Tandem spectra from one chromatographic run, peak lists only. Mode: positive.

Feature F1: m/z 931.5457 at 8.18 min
peaks <- data.frame(productMz = c(184.0538, 333.2347, 566.5481, 567.5533, 655.3332, 656.3286, 679.3325, 680.3347, 769.4932, 931.5441),
  i = c(0.02, 0.01, 0.03, 0.02, 0.05, 0.01, 0.06, 0.02, 0.01, 1.00))

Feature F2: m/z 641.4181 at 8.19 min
peaks <- data.frame(productMz = c(325.2030, 338.1754, 339.1830, 355.1806, 357.1973, 500.4806, 502.4935, 518.4917, 639.4043, 641.4181),
  i = c(0.06, 0.08, 0.09, 0.10, 0.12, 0.08, 0.05, 0.09, 0.10, 1.00))

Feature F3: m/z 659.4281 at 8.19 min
peaks <- data.frame(productMz = c(339.1839, 341.1996, 355.1797, 356.1822, 357.1932, 371.1741, 373.1907, 656.4109, 657.4119, 659.4281),
  i = c(0.67, 0.47, 0.69, 0.26, 0.35, 0.25, 0.25, 0.21, 0.66, 1.00))

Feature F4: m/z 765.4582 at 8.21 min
peaks <- data.frame(productMz = c(184.0549, 185.0582, 305.1985, 428.3688, 489.2424, 490.2458, 517.2748, 518.2771, 763.4999, 765.4579),
  i = c(0.29, 0.02, 0.01, 0.01, 0.16, 0.05, 0.11, 0.04, 0.01, 1.00))

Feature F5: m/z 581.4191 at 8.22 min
peaks <- data.frame(productMz = c(133.0780, 145.0786, 157.0804, 159.0965, 161.1111, 171.0983, 173.1131, 241.1813, 305.1994, 581.4169),
  i = c(0.70, 0.55, 0.71, 0.57, 0.49, 0.55, 0.48, 0.50, 0.54, 1.00))

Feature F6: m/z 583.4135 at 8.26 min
peaks <- data.frame(productMz = c(119.0613, 133.0780, 143.0628, 145.0794, 157.0798, 169.0813, 171.0972, 173.1130, 183.0977, 209.1162),
  i = c(0.59, 0.46, 0.57, 0.81, 1.00, 0.50, 0.69, 0.75, 0.72, 0.76))

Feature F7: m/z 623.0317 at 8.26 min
peaks <- data.frame(productMz = c(393.9637, 413.9720, 415.9664, 455.9825, 475.9899, 477.9848, 540.0040, 541.0067, 558.0149, 623.0319),
  i = c(0.13, 0.10, 0.08, 0.13, 0.15, 0.26, 0.73, 0.09, 0.22, 1.00))

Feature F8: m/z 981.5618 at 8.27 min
peaks <- data.frame(productMz = c(184.0576, 653.3145, 679.3303, 680.3374, 705.3515, 706.3641, 819.4973, 979.5613, 979.6222, 981.5616),
  i = c(0.01, 0.01, 0.07, 0.03, 0.02, 0.01, 0.01, 0.01, 0.02, 1.00))

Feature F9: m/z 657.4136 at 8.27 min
peaks <- data.frame(productMz = c(339.1847, 340.1887, 341.2007, 343.2140, 355.1796, 357.1931, 371.1740, 385.1540, 655.4038, 657.4130),
  i = c(1.00, 0.32, 0.48, 0.25, 0.53, 0.33, 0.57, 0.21, 0.73, 0.52))

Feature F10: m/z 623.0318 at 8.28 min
peaks <- data.frame(productMz = c(393.9642, 413.9722, 415.9670, 455.9816, 475.9891, 477.9854, 540.0040, 541.0082, 558.0151, 623.0316),
  i = c(0.18, 0.11, 0.11, 0.18, 0.18, 0.33, 0.85, 0.11, 0.27, 1.00))

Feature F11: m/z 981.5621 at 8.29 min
peaks <- data.frame(productMz = c(317.1995, 653.3190, 654.3189, 679.3256, 680.3377, 731.3635, 732.3729, 819.5068, 979.6252, 981.5610),
  i = c(0.01, 0.03, 0.01, 0.02, 0.01, 0.04, 0.02, 0.01, 0.01, 1.00))

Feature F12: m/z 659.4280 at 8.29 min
peaks <- data.frame(productMz = c(339.1844, 340.1869, 341.1984, 343.2148, 355.1808, 357.1945, 371.1741, 373.1913, 657.4141, 659.4274),
  i = c(0.91, 0.24, 0.36, 0.17, 0.35, 0.37, 0.39, 0.15, 0.49, 1.00))

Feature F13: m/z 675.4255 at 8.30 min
peaks <- data.frame(productMz = c(339.1833, 341.2006, 355.1809, 356.1831, 357.1961, 371.1760, 547.3038, 672.3958, 673.4095, 675.4274),
  i = c(0.45, 0.45, 0.44, 0.37, 0.40, 0.45, 0.37, 0.73, 0.76, 1.00))

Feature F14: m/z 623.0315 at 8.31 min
peaks <- data.frame(productMz = c(393.9637, 413.9705, 415.9646, 455.9831, 475.9899, 477.9857, 540.0037, 541.0081, 558.0152, 623.0316),
  i = c(0.18, 0.10, 0.09, 0.16, 0.17, 0.30, 0.76, 0.10, 0.26, 1.00))

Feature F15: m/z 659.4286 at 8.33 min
peaks <- data.frame(productMz = c(339.1848, 341.1995, 343.1790, 355.1792, 357.1944, 371.1753, 372.1786, 656.4162, 657.4141, 659.4275),
  i = c(0.41, 0.24, 0.16, 0.33, 0.25, 0.61, 0.14, 0.15, 0.47, 1.00))

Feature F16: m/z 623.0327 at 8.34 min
peaks <- data.frame(productMz = c(393.9639, 413.9701, 415.9663, 455.9841, 475.9890, 477.9858, 540.0038, 541.0062, 558.0150, 623.0316),
  i = c(0.19, 0.11, 0.12, 0.16, 0.18, 0.32, 0.85, 0.09, 0.26, 1.00))

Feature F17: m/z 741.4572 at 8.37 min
peaks <- data.frame(productMz = c(135.0943, 184.0548, 307.2159, 313.2629, 428.3700, 491.2585, 492.2635, 738.5582, 739.5496, 741.4566),
  i = c(0.02, 0.26, 0.04, 0.02, 0.02, 0.31, 0.07, 0.02, 0.02, 1.00))

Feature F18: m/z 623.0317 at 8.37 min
peaks <- data.frame(productMz = c(331.9442, 393.9634, 413.9702, 415.9665, 455.9842, 475.9898, 477.9863, 540.0035, 558.0157, 623.0319),
  i = c(0.09, 0.15, 0.09, 0.11, 0.14, 0.15, 0.27, 0.75, 0.24, 1.00))

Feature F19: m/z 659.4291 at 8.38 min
peaks <- data.frame(productMz = c(339.1841, 341.1997, 343.1799, 355.1815, 357.1940, 371.1741, 372.1786, 656.4129, 657.4132, 659.4289),
  i = c(0.14, 0.21, 0.08, 0.18, 0.12, 0.26, 0.08, 0.14, 0.41, 1.00))

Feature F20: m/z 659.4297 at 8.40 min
peaks <- data.frame(productMz = c(339.1823, 341.2003, 343.1778, 343.2130, 355.1808, 357.1943, 371.1761, 372.1785, 657.4130, 659.4280),
  i = c(0.29, 0.40, 0.33, 0.19, 0.36, 0.28, 0.81, 0.17, 0.76, 1.00))

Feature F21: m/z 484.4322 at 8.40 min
peaks <- data.frame(productMz = c(84.9996, 109.0778, 144.0794, 162.0917, 235.1915, 323.3203, 425.3567, 426.3637, 482.4537, 484.4323),
  i = c(0.50, 0.02, 0.10, 0.01, 0.01, 0.02, 0.14, 0.05, 0.02, 1.00))

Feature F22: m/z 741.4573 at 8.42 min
peaks <- data.frame(productMz = c(184.0546, 313.2673, 355.1804, 489.2400, 490.2457, 491.2575, 493.2736, 494.2784, 613.5541, 741.4551),
  i = c(0.32, 0.03, 0.02, 0.14, 0.04, 0.02, 0.13, 0.04, 0.03, 1.00))

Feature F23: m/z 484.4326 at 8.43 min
peaks <- data.frame(productMz = c(84.9997, 86.0023, 95.0575, 109.0747, 144.0796, 145.0811, 341.3342, 425.3570, 426.3577, 484.4327),
  i = c(0.68, 0.03, 0.03, 0.02, 0.17, 0.03, 0.03, 0.19, 0.05, 1.00))

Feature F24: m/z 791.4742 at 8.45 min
peaks <- data.frame(productMz = c(184.0548, 489.2429, 490.2455, 543.2912, 544.2958, 731.4976, 788.5657, 789.5187, 789.5761, 791.4740),
  i = c(0.40, 0.26, 0.06, 0.09, 0.03, 0.02, 0.02, 0.03, 0.03, 1.00))

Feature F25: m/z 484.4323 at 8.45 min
peaks <- data.frame(productMz = c(84.9998, 86.0043, 97.0730, 144.0809, 149.1093, 184.0588, 323.3190, 425.3562, 426.3582, 484.4318),
  i = c(0.65, 0.06, 0.04, 0.08, 0.03, 0.04, 0.03, 0.14, 0.04, 1.00))

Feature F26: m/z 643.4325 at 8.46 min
peaks <- data.frame(productMz = c(339.1833, 341.1980, 355.1802, 357.1944, 388.1973, 500.4792, 502.4950, 520.5078, 641.4166, 643.4301),
  i = c(0.23, 0.16, 0.24, 0.56, 0.30, 0.20, 0.17, 0.17, 0.80, 1.00))

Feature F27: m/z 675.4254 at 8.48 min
peaks <- data.frame(productMz = c(339.1825, 341.1991, 355.1796, 356.1854, 357.1934, 371.1739, 373.1899, 672.3965, 673.4094, 675.4234),
  i = c(0.35, 0.59, 0.44, 0.29, 0.48, 0.43, 0.29, 0.79, 1.00, 0.86))

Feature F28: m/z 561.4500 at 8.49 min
peaks <- data.frame(productMz = c(131.0621, 133.0782, 145.0780, 147.0952, 213.1469, 231.1596, 305.2004, 313.2631, 314.2668, 457.2903),
  i = c(0.09, 0.18, 0.08, 0.17, 0.27, 0.27, 0.19, 1.00, 0.21, 0.08))

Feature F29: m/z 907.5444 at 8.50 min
peaks <- data.frame(productMz = c(184.0560, 313.2643, 651.3047, 652.3060, 659.3613, 660.3676, 698.4274, 745.4863, 767.4672, 907.5441),
  i = c(0.01, 0.01, 0.03, 0.01, 0.08, 0.03, 0.01, 0.01, 0.01, 1.00))

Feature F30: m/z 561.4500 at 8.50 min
peaks <- data.frame(productMz = c(121.0763, 131.0627, 133.0780, 145.0782, 147.0949, 213.1470, 231.1587, 305.2000, 313.2635, 314.2661),
  i = c(0.09, 0.10, 0.25, 0.08, 0.15, 0.27, 0.26, 0.19, 1.00, 0.20))

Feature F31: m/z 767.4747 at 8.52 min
peaks <- data.frame(productMz = c(161.1114, 184.0549, 185.0595, 333.2323, 491.2583, 492.2612, 517.2757, 518.2765, 519.2830, 767.4736),
  i = c(0.01, 0.23, 0.02, 0.02, 0.16, 0.04, 0.09, 0.03, 0.01, 1.00))

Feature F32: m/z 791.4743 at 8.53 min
peaks <- data.frame(productMz = c(104.0799, 161.1116, 184.0549, 243.0699, 515.2590, 516.2650, 517.2758, 518.2775, 789.5226, 791.4739),
  i = c(0.01, 0.01, 0.11, 0.01, 0.13, 0.04, 0.13, 0.04, 0.01, 1.00))

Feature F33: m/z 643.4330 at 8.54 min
peaks <- data.frame(productMz = c(339.1843, 341.1967, 355.1788, 357.1949, 498.4645, 500.4768, 516.4743, 518.4892, 641.4193, 643.4337),
  i = c(0.09, 0.08, 0.08, 0.11, 0.12, 0.08, 0.16, 0.09, 0.30, 1.00))

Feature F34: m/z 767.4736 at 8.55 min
peaks <- data.frame(productMz = c(159.0974, 161.1113, 184.0550, 307.2169, 333.2331, 491.2591, 492.2615, 517.2750, 518.2773, 767.4735),
  i = c(0.01, 0.01, 0.19, 0.01, 0.03, 0.18, 0.05, 0.14, 0.05, 1.00))

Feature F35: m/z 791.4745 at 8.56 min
peaks <- data.frame(productMz = c(184.0550, 243.0709, 515.2596, 516.2640, 517.2738, 518.2762, 519.2833, 789.5256, 789.5900, 791.4734),
  i = c(0.17, 0.02, 0.16, 0.05, 0.15, 0.04, 0.01, 0.01, 0.01, 1.00))

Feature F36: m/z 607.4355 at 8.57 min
peaks <- data.frame(productMz = c(107.0592, 119.0601, 121.0776, 159.0961, 161.1113, 171.0967, 173.1121, 331.2170, 333.2346, 607.4330),
  i = c(0.44, 0.42, 0.47, 0.41, 0.38, 0.47, 0.48, 0.40, 0.69, 1.00))

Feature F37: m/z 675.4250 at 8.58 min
peaks <- data.frame(productMz = c(175.0898, 232.1289, 340.1911, 341.1982, 355.1797, 356.1835, 371.1739, 449.2598, 673.4188, 675.4298),
  i = c(0.12, 0.23, 0.20, 0.13, 1.00, 0.23, 0.15, 0.27, 0.16, 0.29))

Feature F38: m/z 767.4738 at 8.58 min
peaks <- data.frame(productMz = c(184.0549, 185.0591, 325.2017, 333.2331, 491.2583, 492.2610, 517.2747, 518.2808, 765.5144, 767.4750),
  i = c(1.00, 0.04, 0.02, 0.03, 0.10, 0.04, 0.09, 0.02, 0.04, 0.70))

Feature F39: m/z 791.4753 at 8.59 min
peaks <- data.frame(productMz = c(104.0805, 132.0798, 184.0549, 515.2609, 517.2733, 731.4978, 788.5607, 789.5158, 789.5693, 791.4741),
  i = c(0.15, 0.05, 1.00, 0.12, 0.09, 0.06, 0.13, 0.13, 0.09, 0.76))

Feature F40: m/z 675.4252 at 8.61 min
peaks <- data.frame(productMz = c(232.1289, 339.1844, 340.1920, 341.1970, 355.1802, 356.1838, 371.1737, 449.2619, 673.4333, 675.4278),
  i = c(0.18, 0.17, 0.32, 0.15, 1.00, 0.33, 0.16, 0.23, 0.20, 0.24))

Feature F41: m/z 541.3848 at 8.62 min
peaks <- data.frame(productMz = c(286.2304, 329.1993, 387.2459, 411.2789, 413.2581, 439.2773, 440.2791, 539.2903, 539.3668, 541.3804),
  i = c(0.50, 0.13, 0.12, 0.12, 0.14, 1.00, 0.42, 0.13, 0.14, 0.32))

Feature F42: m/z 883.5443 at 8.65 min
peaks <- data.frame(productMz = c(104.0811, 184.0545, 321.3069, 420.3435, 433.3247, 513.2897, 631.3276, 655.3334, 701.6098, 883.5456),
  i = c(0.13, 0.19, 0.14, 0.06, 0.08, 0.06, 0.12, 0.06, 0.06, 1.00))

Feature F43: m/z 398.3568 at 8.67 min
peaks <- data.frame(productMz = c(72.0146, 142.1004, 143.1042, 160.1125, 161.1160, 340.3480, 355.1785),
  i = c(0.11, 1.00, 0.05, 0.40, 0.04, 0.01, 0.01))

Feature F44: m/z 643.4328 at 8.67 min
peaks <- data.frame(productMz = c(339.1847, 355.1800, 357.1943, 500.4793, 502.4960, 518.4917, 520.5036, 522.5226, 641.4223, 643.4321),
  i = c(0.15, 0.16, 0.15, 0.18, 0.12, 0.22, 0.11, 0.11, 0.29, 1.00))

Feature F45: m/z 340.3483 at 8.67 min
peaks <- data.frame(productMz = c(83.0560, 121.0739, 130.0975, 135.0565, 135.0958, 256.2502, 296.3184, 322.2413, 338.3291, 340.3483),
  i = c(0.03, 0.02, 0.03, 0.03, 0.02, 0.04, 0.04, 0.04, 0.04, 1.00))

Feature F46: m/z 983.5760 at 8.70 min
peaks <- data.frame(productMz = c(133.0771, 343.1801, 355.1799, 371.1833, 655.3288, 731.3616, 980.6662, 981.5693, 981.6333, 983.5783),
  i = c(0.02, 0.02, 0.02, 0.02, 0.04, 0.06, 0.03, 0.02, 0.03, 1.00))

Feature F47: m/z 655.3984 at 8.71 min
peaks <- data.frame(productMz = c(262.2394, 339.1829, 341.1977, 355.1798, 356.1853, 357.1912, 516.4736, 534.4846, 640.3729, 655.3978),
  i = c(0.21, 0.14, 0.12, 1.00, 0.35, 0.09, 0.29, 0.36, 0.20, 0.73))

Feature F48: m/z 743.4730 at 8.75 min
peaks <- data.frame(productMz = c(184.0547, 309.2314, 313.2623, 491.2574, 492.2628, 493.2737, 494.2773, 495.2882, 561.4547, 743.4726),
  i = c(0.23, 0.02, 0.02, 0.12, 0.04, 0.12, 0.03, 0.02, 0.01, 1.00))

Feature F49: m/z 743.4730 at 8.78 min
peaks <- data.frame(productMz = c(184.0545, 185.0576, 313.2619, 491.2597, 492.2584, 493.2743, 494.2802, 495.2911, 561.4512, 743.4723),
  i = c(0.58, 0.02, 0.03, 0.14, 0.04, 0.11, 0.03, 0.03, 0.02, 1.00))

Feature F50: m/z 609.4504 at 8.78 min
peaks <- data.frame(productMz = c(85.0000, 95.0584, 147.0956, 151.1267, 161.1125, 175.1286, 295.1779, 307.2162, 355.1790, 607.3946),
  i = c(0.58, 0.54, 0.46, 0.66, 0.42, 0.55, 0.58, 0.63, 0.93, 1.00))

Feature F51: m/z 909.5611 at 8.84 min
peaks <- data.frame(productMz = c(314.2664, 653.3138, 654.3180, 659.3635, 660.3677, 747.5021, 748.5026, 909.5601),
  i = c(0.01, 0.02, 0.01, 0.05, 0.02, 0.01, 0.01, 1.00))

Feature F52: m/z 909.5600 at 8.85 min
peaks <- data.frame(productMz = c(313.2641, 314.2691, 653.3140, 654.3197, 659.3629, 660.3663, 661.3660, 747.5035, 909.5594),
  i = c(0.01, 0.01, 0.03, 0.01, 0.07, 0.02, 0.01, 0.01, 1.00))

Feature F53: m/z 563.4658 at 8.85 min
peaks <- data.frame(productMz = c(121.0761, 135.0941, 147.0949, 149.1108, 205.1774, 215.1633, 233.1747, 307.2160, 313.2632, 314.2681),
  i = c(0.06, 0.14, 0.06, 0.11, 0.05, 0.17, 0.18, 0.21, 1.00, 0.23))

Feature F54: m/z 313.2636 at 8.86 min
peaks <- data.frame(productMz = c(95.0575, 107.0591, 119.0607, 131.0608, 135.0576, 147.0936, 149.0771, 171.0973, 257.2324, 313.2660),
  i = c(0.77, 0.43, 0.58, 0.64, 0.51, 0.67, 0.47, 0.67, 0.56, 1.00))

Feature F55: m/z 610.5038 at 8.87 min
peaks <- data.frame(productMz = c(85.0000, 95.0583, 109.0754, 151.1275, 175.1288, 295.1789, 355.1804, 371.1725, 607.3987, 610.5035),
  i = c(0.08, 0.05, 0.05, 0.17, 0.06, 0.12, 0.12, 0.05, 0.06, 1.00))

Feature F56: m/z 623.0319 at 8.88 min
peaks <- data.frame(productMz = c(393.9637, 413.9709, 415.9662, 455.9835, 475.9914, 477.9855, 540.0043, 541.0065, 558.0138, 623.0313),
  i = c(0.17, 0.10, 0.11, 0.14, 0.16, 0.31, 0.80, 0.08, 0.25, 1.00))

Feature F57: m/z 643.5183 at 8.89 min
peaks <- data.frame(productMz = c(262.2399, 263.2421, 280.2517, 339.1831, 500.4794, 501.4817, 518.4908, 519.4931, 520.5015, 641.4201),
  i = c(0.68, 0.13, 0.26, 0.11, 0.98, 0.39, 1.00, 0.38, 0.09, 0.10))

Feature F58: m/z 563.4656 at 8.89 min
peaks <- data.frame(productMz = c(147.0946, 215.1616, 282.2688, 291.1449, 307.2167, 310.3001, 313.2649, 325.2041, 461.3180, 561.4081),
  i = c(0.24, 0.21, 0.50, 0.17, 0.21, 0.25, 1.00, 0.22, 0.19, 0.50))

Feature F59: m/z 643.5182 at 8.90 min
peaks <- data.frame(productMz = c(262.2400, 263.2436, 280.2518, 281.2551, 500.4801, 501.4826, 502.4883, 518.4908, 519.4940, 520.4976),
  i = c(0.67, 0.14, 0.26, 0.05, 0.98, 0.37, 0.07, 1.00, 0.38, 0.07))

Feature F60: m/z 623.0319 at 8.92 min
peaks <- data.frame(productMz = c(393.9639, 413.9722, 415.9674, 455.9839, 475.9894, 477.9844, 540.0041, 541.0072, 558.0155, 623.0318),
  i = c(0.17, 0.12, 0.11, 0.16, 0.19, 0.30, 0.85, 0.10, 0.29, 1.00))

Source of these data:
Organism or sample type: Sarcophyton glaucum
Acquired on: maXis
Preparation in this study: Dried coral extracted with dichloromethane-methanol (1:1); reverse-phase C18 LC, ESI positive mode on a Bruker maXis QTOF.
Method: C18 reverse phase, ESI positive, maXis
Extract: dichloromethane-methanol (1:1)
Material: soft coral, dried
Setting: marine, 5-30 m depth
Study: Indonesian Marine Soft Coral in Sabang Island 2020
Accession: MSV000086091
